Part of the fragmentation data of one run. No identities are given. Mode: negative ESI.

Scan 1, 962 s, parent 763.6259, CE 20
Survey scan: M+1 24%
763.6355, 7
718.6743, 7
704.4968, 7
703.5426, 16
516.9657, 8
457.0189, 9
454.0030, 7
442.0050, 8
398.0075, 9
349.0500, 8
338.9893, 9
285.2652, 9
190.9928, 10
112.9858, 100

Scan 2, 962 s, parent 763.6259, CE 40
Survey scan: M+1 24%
745.7278, 23
617.0475, 35
560.0126, 33
475.0042, 24
427.1847, 22
340.0444, 34
300.9956, 23
267.2361, 26
256.2369, 49
255.2336, 67
254.2179, 40
125.0947, 36
119.0848, 25
112.9840, 100

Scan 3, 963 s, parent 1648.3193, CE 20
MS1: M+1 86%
1648.3154, 81
1639.7163, 10
1549.1306, 17
1536.1156, 9
860.6862, 11
859.6735, 14
847.6623, 35
847.1695, 10
846.6625, 100
810.6042, 12
799.6763, 12
793.5367, 9
786.6199, 19
784.6146, 13

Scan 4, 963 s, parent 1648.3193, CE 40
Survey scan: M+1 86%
1588.3025, 8
1312.5665, 10
1051.9561, 10
855.6699, 8
847.6829, 8
846.6609, 32
812.3488, 5
799.6664, 13
797.0421, 5
786.6397, 100
785.6497, 13
709.2227, 7
373.0648, 6
337.3111, 12

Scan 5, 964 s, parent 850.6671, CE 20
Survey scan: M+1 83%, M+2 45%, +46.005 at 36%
850.6724, 13
800.6755, 100
799.6693, 36
790.6448, 36
789.6313, 12
751.0348, 14
486.0032, 13
340.0195, 17
339.3146, 14
248.9933, 12
212.0300, 13
196.0325, 21
168.0421, 14
112.9881, 24

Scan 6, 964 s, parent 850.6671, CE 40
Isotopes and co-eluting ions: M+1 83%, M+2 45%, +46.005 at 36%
800.6752, 100
799.6773, 31
538.9791, 21
513.0267, 29
340.3246, 28
339.3157, 27
338.3135, 44
322.9871, 22
287.9907, 34
279.0276, 35
246.1072, 27
218.1091, 32
169.0437, 26
168.0414, 52

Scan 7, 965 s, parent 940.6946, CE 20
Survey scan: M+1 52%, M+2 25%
940.6849, 21
881.6802, 26
880.6800, 100
850.8675, 15
812.6499, 10
736.9893, 13
692.9976, 10
582.9946, 12
563.0150, 10
455.0884, 15
363.3188, 11
351.0276, 12
121.0325, 10
112.9839, 26

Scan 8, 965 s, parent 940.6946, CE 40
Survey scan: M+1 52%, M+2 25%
880.6748, 15
717.0509, 10
697.0584, 15
652.0478, 10
626.9832, 12
553.9915, 15
391.3572, 13
391.3167, 12
363.3278, 10
282.2492, 11
281.2488, 100
253.2167, 18
121.0292, 20
112.9840, 20

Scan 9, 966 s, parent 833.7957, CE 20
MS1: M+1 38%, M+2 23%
833.7904, 73
815.7779, 88
799.7786, 46
773.6461, 100
773.5980, 79
647.9996, 30
455.0104, 27
351.2908, 30
337.3075, 34
330.9742, 28
282.2454, 27
281.2443, 56
173.0740, 35
126.0321, 32

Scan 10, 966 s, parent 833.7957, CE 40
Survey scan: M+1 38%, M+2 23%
815.7874, 83
775.7591, 64
773.6490, 100
717.6945, 55
550.0541, 64
538.9958, 55
430.0604, 58
379.3610, 80
351.9901, 59
331.1243, 62
283.2574, 63
283.2258, 67
281.2441, 72
265.1514, 71

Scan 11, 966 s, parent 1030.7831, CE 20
1030.7821, 100
948.0272, 6
931.6689, 6
850.9693, 7
825.0521, 7
800.6666, 12
747.0096, 9
657.0103, 10
560.9962, 8
554.9829, 7
379.2424, 9
358.9973, 6
303.2312, 18
297.9983, 11

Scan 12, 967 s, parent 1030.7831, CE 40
1030.7864, 55
789.7579, 13
683.0151, 22
637.0331, 13
615.0286, 13
386.2280, 12
331.2571, 12
330.9900, 12
305.2481, 25
303.2298, 100
283.2635, 30
279.2363, 19
259.2435, 23
215.1255, 17

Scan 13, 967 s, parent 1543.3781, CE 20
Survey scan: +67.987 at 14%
1523.0596, 5
1497.2645, 5
1487.0623, 5
1040.6774, 6
995.7158, 7
313.0792, 74
298.0448, 6
297.0488, 24
251.4480, 6
239.0583, 65
223.0285, 71
165.0413, 100
149.0084, 8
109.4766, 5

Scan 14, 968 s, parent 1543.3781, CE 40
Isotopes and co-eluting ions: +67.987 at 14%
1155.0466, 6
818.7238, 12
773.4659, 5
727.0121, 5
327.0304, 14
313.0752, 10
307.0020, 9
297.0464, 18
284.5237, 7
239.0574, 63
233.4726, 6
223.4010, 8
223.0275, 97
165.0413, 100

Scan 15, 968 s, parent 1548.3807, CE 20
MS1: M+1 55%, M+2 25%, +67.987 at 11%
539.1096, 27
315.0697, 44
314.0772, 26
313.0764, 27
300.0473, 22
240.0652, 21
239.0593, 99
224.0269, 25
223.0296, 34
167.0347, 25
167.0253, 30
166.0383, 36
165.0404, 100
139.8024, 24

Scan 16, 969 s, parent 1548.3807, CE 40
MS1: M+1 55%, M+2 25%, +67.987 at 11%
1144.0190, 36
473.9993, 30
314.0761, 32
299.0131, 36
241.2377, 31
241.0510, 30
240.0587, 53
239.0551, 88
230.9857, 53
225.0307, 33
224.0263, 31
223.0303, 86
165.0404, 100
113.0695, 50

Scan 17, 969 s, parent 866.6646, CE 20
866.6569, 42
847.0610, 22
807.6405, 28
806.6403, 100
806.5950, 22
767.0214, 15
667.0043, 16
602.9970, 30
508.9625, 18
487.0336, 26
433.0060, 20
324.8703, 19
308.9958, 21
303.2339, 86

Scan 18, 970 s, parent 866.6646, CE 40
827.0204, 17
707.0015, 16
662.9995, 16
582.1127, 21
577.0058, 15
570.2123, 22
466.3021, 18
408.9702, 19
356.9626, 15
343.9384, 28
303.2315, 100
263.0690, 17
259.2434, 20
112.9840, 20

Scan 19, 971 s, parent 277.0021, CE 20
265.1307, 11
255.1329, 10
251.9665, 7
221.7607, 17
209.0052, 42
208.2478, 29
208.1525, 8
207.9221, 9
203.9055, 8
193.0239, 73
168.1007, 8
144.9924, 100
144.0556, 7
100.9880, 13

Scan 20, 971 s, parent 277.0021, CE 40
263.1378, 67
255.7332, 8
244.1257, 7
238.2780, 28
228.7684, 8
225.8958, 8
196.9750, 76
179.1257, 11
174.0530, 8
152.9476, 7
134.0538, 9
123.0082, 81
116.9936, 100
112.0283, 15

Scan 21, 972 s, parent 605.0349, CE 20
581.0677, 71
533.0638, 67
464.9997, 83
420.9701, 69
408.7070, 100
375.0082, 61
362.9749, 65
283.0577, 59
282.9807, 88
280.9818, 67
257.1379, 80
219.9681, 67
173.0414, 65
144.9931, 96

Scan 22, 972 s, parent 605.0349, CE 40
504.9643, 64
380.9839, 68
360.9819, 100
349.3079, 68
342.9764, 85
333.0125, 71
326.0052, 88
265.0014, 71
256.9807, 73
253.1774, 64
214.9902, 75
141.0726, 69
140.9955, 72
129.0181, 99

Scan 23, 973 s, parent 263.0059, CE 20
243.0054, 31
227.9173, 7
222.9967, 39
219.0559, 42
213.7948, 9
178.9397, 4
159.0014, 65
156.9905, 29
142.9893, 6
134.9086, 11
118.9850, 5
109.0211, 5
108.9889, 100
104.9996, 5

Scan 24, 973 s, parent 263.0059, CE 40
252.7453, 14
245.9161, 16
244.8269, 17
239.2719, 14
225.2066, 30
190.1076, 22
170.8116, 14
157.9846, 14
153.9424, 20
124.9863, 18
116.9910, 57
114.9138, 100
103.9831, 22
100.0504, 16

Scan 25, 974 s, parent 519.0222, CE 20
498.9876, 40
478.9727, 34
399.9917, 41
377.0158, 38
375.0122, 47
372.9860, 43
355.0693, 53
348.9806, 41
340.9858, 33
334.9919, 94
314.9850, 100
246.9985, 37
240.9751, 33
140.9983, 61

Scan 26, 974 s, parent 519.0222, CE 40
360.9700, 40
354.9930, 35
346.9850, 31
334.9917, 38
314.9881, 100
311.0001, 30
299.0023, 29
293.0132, 56
275.9775, 56
257.0008, 25
249.9899, 28
198.9964, 24
119.0767, 30
116.9936, 32

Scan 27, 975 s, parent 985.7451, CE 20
985.7498, 100
927.0280, 10
845.7117, 12
841.0382, 10
799.6657, 29
751.9709, 13
714.0389, 13
712.9843, 10
680.0238, 10
663.0258, 10
611.0065, 12
584.0030, 12
255.2292, 33
112.9847, 12

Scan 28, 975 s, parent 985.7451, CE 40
814.9008, 20
783.0047, 18
711.9711, 16
587.0266, 17
456.0153, 24
413.9912, 18
348.0072, 16
283.2491, 23
281.2485, 82
255.2314, 100
227.2007, 20
155.0741, 17
134.9868, 27
127.0760, 19

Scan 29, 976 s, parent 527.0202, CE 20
509.3362, 68
506.9816, 61
463.0198, 69
449.0037, 57
399.0208, 59
363.0070, 57
353.2172, 51
323.0042, 65
301.2352, 78
294.9838, 99
270.9944, 62
227.1264, 61
196.9967, 89
109.0641, 100

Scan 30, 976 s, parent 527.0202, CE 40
407.0220, 95
407.0039, 83
403.0159, 78
340.9963, 70
334.9875, 100
314.9788, 63
289.9792, 65
270.9934, 70
250.9995, 88
236.9806, 62
224.9967, 55
162.9949, 67
142.9908, 70
108.9888, 65

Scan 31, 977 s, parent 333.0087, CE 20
313.0110, 9
272.9947, 100
267.1016, 60
266.0770, 9
247.0247, 44
222.9757, 84
216.9895, 27
197.2538, 12
188.9926, 41
188.0287, 11
172.0087, 8
169.0268, 32
151.9864, 37
131.8418, 31

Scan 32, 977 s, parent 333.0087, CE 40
326.9661, 3
285.1443, 5
269.2737, 2
265.2892, 4
264.9848, 18
230.1482, 3
218.8503, 3
216.9878, 30
193.2073, 2
188.0090, 16
184.1818, 14
144.1349, 3
140.9941, 100
135.0823, 23

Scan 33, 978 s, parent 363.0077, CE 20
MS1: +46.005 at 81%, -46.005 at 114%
324.9824, 19
320.3611, 11
303.0056, 47
302.9783, 12
265.0118, 7
259.0044, 100
238.2648, 6
221.2056, 8
199.0014, 83
171.7945, 7
135.0024, 79
131.0079, 9
124.9475, 13
124.0187, 46

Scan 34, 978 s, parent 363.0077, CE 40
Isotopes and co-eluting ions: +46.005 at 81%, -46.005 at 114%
317.8937, 28
303.0286, 8
302.9893, 66
274.0167, 20
266.9823, 65
228.9890, 59
178.9919, 100
176.9923, 53
173.0323, 45
166.9918, 63
150.9956, 67
140.9925, 19
116.9958, 71
114.9969, 62

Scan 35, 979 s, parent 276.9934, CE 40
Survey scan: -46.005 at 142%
274.2485, 10
257.2366, 8
219.1796, 8
217.8177, 9
212.1897, 8
205.8200, 15
197.9624, 9
176.9923, 93
149.0217, 21
140.9955, 100
132.0966, 8
129.0261, 26
120.0164, 8
111.9290, 7

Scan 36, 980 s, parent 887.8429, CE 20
887.8461, 30
828.6481, 100
827.6879, 19
827.6360, 8
643.0042, 4
625.0427, 4
550.0149, 4
508.3445, 3
403.2197, 3
337.3110, 14
283.9568, 6
281.2477, 5
253.2174, 15
202.0539, 3

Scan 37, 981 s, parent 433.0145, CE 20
373.0536, 67
372.9903, 59
354.9999, 74
305.0055, 84
288.9918, 70
278.9848, 100
266.9878, 59
260.9964, 47
246.9947, 64
243.0380, 37
240.9794, 67
235.0993, 65
227.0450, 93
170.9838, 76

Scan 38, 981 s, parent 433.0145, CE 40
412.9800, 22
391.2780, 15
311.0154, 32
265.9781, 81
247.1830, 50
245.0034, 69
240.9729, 44
233.9948, 67
209.9877, 73
201.7801, 24
178.9878, 42
164.9939, 77
116.9920, 26
103.0006, 100

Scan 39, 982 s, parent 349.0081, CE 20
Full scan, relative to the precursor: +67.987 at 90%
339.3785, 13
280.9887, 53
273.0332, 67
244.9794, 70
240.9885, 42
214.9920, 70
186.1640, 19
181.0028, 67
178.9917, 42
171.1346, 20
140.9926, 73
122.0708, 100
112.0504, 12
111.9548, 11

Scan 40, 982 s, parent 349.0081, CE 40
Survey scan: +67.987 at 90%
287.1086, 18
256.8015, 100
240.0470, 19
225.0084, 17
223.2647, 12
216.9920, 63
215.0448, 31
168.9903, 62
156.9887, 43
148.8689, 25
140.9916, 99
120.9843, 12
119.1336, 35
113.9760, 12

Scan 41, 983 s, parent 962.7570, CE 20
962.7561, 100
904.8384, 8
903.0558, 7
764.3784, 11
759.0708, 9
735.0336, 6
630.9808, 12
447.1066, 9
305.2486, 30
293.9883, 7
279.2200, 7
208.9822, 7
151.0019, 10
143.0682, 7

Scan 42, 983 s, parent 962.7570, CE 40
962.7646, 10
903.0527, 8
702.5374, 10
577.9957, 14
505.0332, 9
456.9868, 11
332.2657, 9
305.2497, 100
281.2436, 18
277.2142, 8
244.9838, 10
239.0090, 11
169.0495, 11
114.0397, 11

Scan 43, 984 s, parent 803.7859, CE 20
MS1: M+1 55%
803.7863, 100
785.0455, 16
763.9830, 12
744.5564, 79
743.6003, 9
625.1280, 10
599.9874, 14
515.9659, 13
480.0127, 11
350.0340, 11
291.0052, 13
281.2454, 25
256.2300, 14
254.2145, 12

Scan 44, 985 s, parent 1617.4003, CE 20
1584.8212, 4
1549.1271, 8
1419.4604, 5
1161.0526, 4
815.5623, 4
789.5416, 4
688.7647, 4
359.0088, 5
313.0796, 33
297.0472, 13
239.0595, 59
223.0267, 34
165.0414, 100
149.0026, 7

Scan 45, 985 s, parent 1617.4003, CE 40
1135.1813, 5
824.9922, 7
799.6955, 9
457.0089, 10
344.6570, 12
297.0463, 14
277.0541, 9
269.0003, 7
239.0582, 34
223.0274, 24
191.0282, 10
165.0396, 100
149.0061, 14
112.9842, 9

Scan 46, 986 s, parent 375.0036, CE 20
375.0023, 62
309.0058, 59
294.9962, 63
285.0570, 54
275.0157, 43
231.0253, 42
230.0177, 87
218.9841, 100
214.9956, 90
188.9989, 66
187.0155, 43
146.9876, 47
143.0389, 90
130.9919, 39

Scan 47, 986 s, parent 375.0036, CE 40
355.2386, 14
304.1495, 11
234.8344, 9
226.9882, 100
200.9823, 24
190.9952, 72
188.9938, 58
186.0359, 10
154.9884, 79
153.0895, 10
146.9874, 60
128.0050, 11
116.9963, 90
112.8911, 13

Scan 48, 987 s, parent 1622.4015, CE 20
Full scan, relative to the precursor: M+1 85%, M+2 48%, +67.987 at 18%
1604.1005, 36
1561.9260, 36
1528.6172, 30
966.4165, 62
879.0784, 27
862.6810, 34
799.6563, 48
313.0786, 67
241.0557, 77
240.0595, 55
226.0225, 53
224.0294, 56
166.0428, 25
165.0418, 100

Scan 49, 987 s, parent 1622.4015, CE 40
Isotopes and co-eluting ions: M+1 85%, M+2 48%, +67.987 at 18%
1619.2590, 95
1428.4828, 60
800.6587, 97
770.4995, 49
621.0518, 65
429.9371, 75
240.0593, 68
227.0266, 98
223.0258, 68
211.0979, 43
167.0389, 100
166.0392, 64
165.0417, 74
127.1467, 86

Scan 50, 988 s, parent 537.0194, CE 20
519.3982, 33
493.4156, 38
477.0261, 34
453.0494, 45
433.0098, 35
385.9943, 50
372.9864, 100
371.9907, 34
353.0033, 58
352.9814, 79
324.9927, 52
257.0204, 39
208.9804, 54
113.0591, 47

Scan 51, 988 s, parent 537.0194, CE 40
493.4508, 41
420.9904, 44
372.9892, 73
352.9883, 100
328.1119, 42
304.9819, 41
290.9844, 41
284.9806, 50
281.9892, 52
273.0150, 49
272.9968, 41
236.9941, 34
176.9911, 53
170.9803, 52

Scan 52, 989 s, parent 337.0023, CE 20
316.9845, 43
248.0056, 20
241.9252, 24
240.9837, 95
228.9834, 96
223.8166, 43
222.9781, 24
213.0116, 100
204.9846, 55
167.0089, 88
164.1617, 58
152.9907, 86
108.9767, 15
104.9924, 24

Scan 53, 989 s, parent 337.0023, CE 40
331.8702, 11
325.1643, 7
322.3243, 7
300.2934, 10
265.9483, 77
222.0870, 7
204.2435, 7
202.1570, 9
178.8373, 23
170.9870, 100
165.1120, 7
137.9868, 16
128.1624, 9
116.9940, 51

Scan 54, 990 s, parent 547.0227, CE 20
513.5876, 77
488.7900, 49
383.9903, 53
382.9959, 63
363.0212, 100
362.9831, 66
343.0024, 79
331.0342, 74
316.9877, 89
310.9935, 53
260.9860, 59
218.7608, 50
139.0432, 70
112.9846, 72

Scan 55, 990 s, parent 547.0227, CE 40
431.0065, 93
358.9778, 70
348.9796, 52
343.0174, 78
340.9717, 79
323.0071, 100
303.0034, 62
301.0119, 58
282.9926, 52
280.0045, 95
276.9917, 64
222.9949, 68
176.0149, 66
137.0350, 83

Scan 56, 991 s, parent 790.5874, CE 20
730.5743, 100
703.5164, 31
702.5187, 51
483.0348, 30
436.9937, 23
420.2608, 33
363.9917, 23
361.1822, 33
347.0054, 28
281.2498, 28
267.2352, 27
204.9902, 24
191.0126, 26
129.0544, 35

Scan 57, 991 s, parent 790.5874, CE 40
748.7606, 33
474.3334, 35
384.9931, 43
329.9796, 40
285.2738, 31
284.9990, 39
284.2671, 41
283.2714, 52
282.2516, 33
281.2477, 100
279.9967, 33
255.2333, 92
246.9956, 42
152.9921, 33

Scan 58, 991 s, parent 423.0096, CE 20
423.0118, 69
383.0094, 54
362.9941, 68
359.0272, 73
320.1684, 63
313.9790, 93
312.9871, 76
298.9863, 100
294.9780, 100
278.9895, 70
275.0056, 89
270.9966, 57
254.9945, 41
248.9932, 69

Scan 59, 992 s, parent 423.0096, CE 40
371.7357, 6
342.9756, 27
331.9955, 11
290.9854, 36
282.9675, 6
279.8160, 6
279.2944, 17
278.9857, 100
248.9897, 20
248.8197, 7
228.9898, 82
192.7726, 6
167.0092, 70
101.0195, 8

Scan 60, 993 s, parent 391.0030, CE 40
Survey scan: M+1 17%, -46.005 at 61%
324.9989, 78
304.9789, 43
302.9873, 50
270.9727, 28
262.9938, 68
243.0067, 85
240.0054, 49
221.0015, 24
216.9885, 100
196.9879, 56
190.9872, 90
188.0112, 56
180.0094, 60
115.0291, 88

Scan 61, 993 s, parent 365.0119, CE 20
344.9878, 60
326.9280, 79
325.0255, 57
304.9805, 100
284.9776, 99
282.9815, 39
253.0002, 59
241.0074, 68
236.9874, 45
229.9801, 62
218.9854, 58
172.9906, 78
166.9833, 79
140.9943, 38

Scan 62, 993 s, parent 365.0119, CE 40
347.8141, 9
338.0160, 47
336.7894, 15
323.9555, 8
320.2366, 8
274.8303, 7
254.1068, 7
230.7660, 52
226.2399, 8
200.9956, 100
193.0105, 63
183.0121, 51
178.9957, 72
135.0022, 41

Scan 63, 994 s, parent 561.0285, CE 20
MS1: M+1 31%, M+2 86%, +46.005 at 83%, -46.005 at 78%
542.9509, 79
521.0099, 72
501.0195, 59
461.0019, 100
415.0031, 80
349.9989, 74
330.9828, 68
328.9812, 83
316.9804, 56
261.1340, 73
225.1041, 80
185.0013, 69
168.9902, 85
113.0612, 60

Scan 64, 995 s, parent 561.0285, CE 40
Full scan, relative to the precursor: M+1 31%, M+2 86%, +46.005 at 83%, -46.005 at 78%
395.0490, 45
314.9835, 46
287.9815, 67
273.9829, 44
273.0710, 55
246.9970, 47
244.9834, 60
232.9836, 54
202.0086, 56
194.9859, 48
185.9918, 53
170.9860, 47
146.9857, 100
143.0104, 46

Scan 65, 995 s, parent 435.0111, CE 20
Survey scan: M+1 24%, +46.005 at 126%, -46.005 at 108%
395.0301, 62
366.9798, 92
366.1442, 73
306.9832, 87
291.0003, 78
284.9848, 50
282.9484, 44
275.9910, 99
270.9790, 70
265.0068, 100
259.1149, 94
213.0618, 56
171.0235, 51
159.0101, 58

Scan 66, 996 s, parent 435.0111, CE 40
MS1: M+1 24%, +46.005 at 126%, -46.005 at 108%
306.9615, 73
302.9770, 45
290.9908, 83
285.3154, 55
254.9779, 58
250.9968, 40
244.0076, 100
240.9843, 33
224.9954, 51
216.9870, 29
192.9902, 53
155.0121, 74
153.9921, 58
102.9964, 44

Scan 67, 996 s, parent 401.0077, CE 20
340.9814, 67
337.0076, 58
320.9833, 83
315.1779, 100
280.9906, 63
279.1596, 57
276.9909, 67
276.9674, 47
272.9789, 68
267.2636, 57
254.9910, 68
240.9939, 77
216.9869, 48
188.0203, 57

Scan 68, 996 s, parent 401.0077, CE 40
333.0131, 43
290.2589, 55
276.9883, 80
257.0142, 68
256.9768, 34
251.9981, 90
237.0111, 35
228.9918, 100
226.9735, 55
202.9888, 50
197.0009, 25
166.9907, 51
140.9968, 53
111.0792, 59

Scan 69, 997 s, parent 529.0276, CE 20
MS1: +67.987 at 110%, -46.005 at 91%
510.9886, 48
445.0410, 87
441.0022, 47
402.9819, 49
382.9945, 74
364.9773, 52
354.9978, 51
346.0105, 50
341.0009, 89
294.9984, 100
252.9852, 82
211.1287, 46
113.0578, 54
112.9842, 57

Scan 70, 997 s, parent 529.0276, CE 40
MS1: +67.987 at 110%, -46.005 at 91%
334.9909, 48
314.9846, 100
306.9941, 40
300.9991, 68
296.9973, 37
296.9837, 41
292.0102, 56
290.9846, 37
278.9878, 48
274.9896, 43
256.0320, 36
167.0669, 44
166.9923, 54
146.9872, 36

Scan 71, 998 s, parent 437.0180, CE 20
358.9913, 79
356.9703, 45
304.9810, 49
293.0024, 93
292.9641, 83
289.0150, 100
280.9833, 35
275.0113, 76
270.0278, 33
265.0064, 35
252.9846, 50
248.9941, 62
130.9711, 61
113.0979, 57

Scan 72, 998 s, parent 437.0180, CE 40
335.9733, 36
297.7503, 12
290.9871, 41
287.9836, 46
274.9283, 8
266.9795, 98
252.9910, 69
244.9147, 70
222.9998, 22
221.0016, 31
185.0227, 41
165.0678, 16
139.1127, 42
132.9917, 100

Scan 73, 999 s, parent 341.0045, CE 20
323.2478, 59
321.0104, 55
320.9838, 58
279.2341, 34
277.0019, 31
254.9788, 90
240.9896, 74
233.0008, 100
216.9855, 61
212.9752, 72
195.0154, 40
194.9911, 38
167.1457, 90
139.9294, 22

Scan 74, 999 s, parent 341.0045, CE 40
321.2672, 7
286.2491, 8
273.7719, 15
269.2452, 9
252.9839, 66
167.0164, 6
166.9796, 100
156.9917, 82
149.0004, 29
144.8622, 8
137.0450, 6
121.8693, 6
116.9959, 36
112.9317, 14

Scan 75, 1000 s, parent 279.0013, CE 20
264.1352, 5
263.7286, 8
238.9907, 75
236.1638, 12
232.1082, 5
210.9983, 100
203.7767, 13
199.9633, 11
197.0634, 6
183.9552, 5
164.1484, 6
160.1507, 5
140.9931, 77
135.8212, 29

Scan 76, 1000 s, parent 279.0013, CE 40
252.2370, 6
250.7428, 8
230.9419, 5
221.2278, 6
207.8316, 7
207.0104, 7
191.0773, 5
190.9934, 100
174.8336, 4
152.9945, 37
148.8223, 8
131.0876, 9
130.9295, 9
114.9989, 88

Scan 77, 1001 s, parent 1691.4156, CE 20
1614.0507, 8
1569.7159, 6
1478.6019, 5
1081.9388, 7
883.0443, 5
847.6121, 6
492.9898, 10
313.0751, 51
297.0445, 18
239.0601, 59
228.8405, 7
223.0239, 20
165.0390, 100
163.0576, 7

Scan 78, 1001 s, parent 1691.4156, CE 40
928.6696, 8
721.0490, 10
636.0153, 9
432.2063, 18
414.9960, 9
313.0709, 10
301.9962, 8
298.9960, 13
297.0462, 22
248.9746, 12
239.0586, 68
223.0261, 69
165.0395, 100
149.0096, 15

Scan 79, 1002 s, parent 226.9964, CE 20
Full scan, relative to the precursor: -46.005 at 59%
222.8078, 59
209.9471, 20
199.9731, 23
198.1386, 15
197.2245, 14
195.2503, 15
189.7722, 15
170.1025, 100
156.9899, 66
139.1860, 28
135.0053, 14
128.1191, 17
125.1594, 17
117.1189, 15

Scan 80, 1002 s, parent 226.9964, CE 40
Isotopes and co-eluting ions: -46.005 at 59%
206.2058, 7
204.9696, 11
199.7716, 5
198.9567, 6
184.1722, 13
179.9035, 5
155.1223, 6
152.1574, 12
129.9833, 8
123.9546, 5
115.8883, 7
110.9966, 100
109.0164, 96
108.0460, 8

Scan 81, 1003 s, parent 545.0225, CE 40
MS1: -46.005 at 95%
404.9770, 40
402.0589, 35
361.0072, 50
340.9988, 45
334.9893, 54
316.9807, 61
312.9780, 48
300.9865, 100
290.9955, 41
274.9911, 40
253.0062, 42
233.0189, 40
215.0102, 37
139.0023, 58

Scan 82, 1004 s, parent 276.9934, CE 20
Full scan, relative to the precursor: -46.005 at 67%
241.2119, 6
236.9971, 8
231.9344, 6
216.9952, 49
215.9182, 6
208.0217, 75
205.1986, 6
205.1543, 93
163.0680, 21
160.1198, 7
160.0747, 100
139.9459, 15
123.8307, 6
115.9894, 37

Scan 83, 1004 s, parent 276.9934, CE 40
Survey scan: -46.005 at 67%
239.1267, 3
238.8194, 8
237.0896, 2
209.0061, 3
205.7717, 3
198.7900, 3
184.8286, 3
183.1639, 4
174.0622, 46
141.0503, 4
140.9952, 100
127.8988, 5
122.9270, 10
116.9940, 80

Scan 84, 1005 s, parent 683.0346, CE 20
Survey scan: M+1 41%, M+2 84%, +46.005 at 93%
663.0172, 75
539.0674, 61
511.0126, 65
508.9867, 71
478.9799, 63
464.7438, 65
438.9752, 88
435.0620, 62
393.0252, 100
242.2185, 72
170.9889, 98
161.0928, 81
143.0687, 87
120.0563, 98

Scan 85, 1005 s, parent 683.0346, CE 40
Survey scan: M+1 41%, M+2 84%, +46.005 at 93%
505.2844, 87
489.9680, 89
476.0098, 79
458.9509, 65
439.0038, 100
438.9749, 78
437.0057, 97
414.9988, 76
405.9807, 78
344.9876, 71
259.0159, 85
255.1172, 95
166.9901, 87
155.9824, 73

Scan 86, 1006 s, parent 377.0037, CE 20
356.9796, 92
312.9922, 43
305.9908, 90
296.9834, 100
288.9934, 65
248.9952, 54
246.1457, 56
240.9850, 91
233.0001, 90
232.0093, 38
218.9848, 67
165.0117, 71
151.0725, 45
108.9922, 40

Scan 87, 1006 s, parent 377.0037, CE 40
347.7229, 100
311.1996, 16
268.9828, 17
252.9739, 27
240.9882, 27
229.0023, 45
222.9948, 23
202.9935, 26
185.0033, 50
178.9861, 70
169.2070, 12
167.0076, 58
164.9939, 54
104.9934, 98

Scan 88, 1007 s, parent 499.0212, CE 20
440.3803, 41
435.0135, 53
399.0818, 51
396.0185, 46
358.9717, 39
357.0310, 49
354.9942, 47
351.0467, 39
334.9979, 71
314.9879, 100
260.9946, 40
233.0029, 54
165.0913, 51
140.9915, 46

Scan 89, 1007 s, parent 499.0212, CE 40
315.0363, 69
314.9895, 94
291.0005, 66
284.0020, 54
282.9553, 81
280.9806, 53
274.9979, 46
257.0022, 44
240.9862, 53
218.9852, 62
211.9949, 100
207.0072, 53
181.0242, 54
111.0233, 92

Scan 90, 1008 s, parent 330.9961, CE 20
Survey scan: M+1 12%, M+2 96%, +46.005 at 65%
314.0023, 39
310.9843, 73
310.9602, 76
290.9864, 100
290.9631, 72
287.0390, 50
271.0020, 61
226.9857, 59
169.0125, 41
148.0126, 99
146.9799, 77
127.0422, 97
125.0954, 58
111.0120, 98

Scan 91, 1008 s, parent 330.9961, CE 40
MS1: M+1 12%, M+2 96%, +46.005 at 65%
251.9777, 100
244.7236, 40
241.8333, 8
191.0483, 9
190.1268, 9
189.0975, 23
179.9908, 81
178.9917, 82
158.2082, 35
149.0165, 53
141.1535, 17
139.0138, 29
110.1412, 14
110.0356, 42

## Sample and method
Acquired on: Agilent 6560 Ion Mobility
Preparation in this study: Cell lysis, methanol protein precipitation, MTBE liquid-liquid extraction with SPLASH LIPIDOMIX; hydrophobic phase analysed by reversed-phase LC-MS (Hypersil GOLD aQ) on Agilent 6560 ion mobility, negative mode.
Run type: pooled QC
Method: negative mode, DDA, reversed phase lipidomics
Run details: material: Kidney; chromatography: Reversed phase; Thermo Hypersil GOLD aQ (100 x 2.1mm,1.9um)
Study: Hypertonic stress promotes intracellular lipid accumulation via glutamine anaplerosis
